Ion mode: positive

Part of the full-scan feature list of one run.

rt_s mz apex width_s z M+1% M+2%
836 101.069 1.6e1 5 - - -
836 114.017 1.1e1 6 - - -
836 167.989 9.1e0 4 - - -
836 337.286 1.2e1 3 - - -
836 112.128 1.1e1 4 - - -
836 153.983 4.5e0 4 - - -
837 217.104 3.0e0 4 - - -
838 112.519 3.7e1 47 - - -
838 165.992 1.8e1 7 - - -
838 117.964 1.1e1 5 - - -
838 285.930 7.1e0 3 - - -
839 241.891 2.6e1 7 - - -
839 111.723 5.1e0 6 - - -
839 702.526 9.1e0 5 - - -
839 527.428 5.1e0 3 - - -
839 108.023 4.1e0 4 - - -
840 141.001 3.6e1 6 - - -
840 183.965 9.1e0 3 - - -
840 531.385 6.2e0 4 - - -
840 111.285 3.0e0 5 - - -
840 339.332 2.0e0 4 - - -
840 147.973 3.0e0 4 - - -
840 625.620 2.0e0 4 - - -
841 141.991 3.1e1 5 - - -
841 165.988 1.6e1 5 - - -
841 137.975 8.1e0 5 - - -
841 747.568 7.1e0 4 - - -
841 102.090 3.0e0 4 - - -
842 245.884 2.3e1 6 - - -
842 110.023 2.3e1 3 - - -
842 256.915 1.0e1 6 - - -
842 102.129 9.1e0 7 - - -
842 371.332 3.0e0 3 - - -
842 570.474 1.3e1 6 - - -
843 100.962 1.4e1 5 - - -
843 311.247 8.8e0 3 - - -
843 101.013 1.0e1 5 - - -
843 149.936 3.0e0 5 - - -
844 113.017 3.2e1 13 - - -
844 115.970 2.5e1 16 - - -
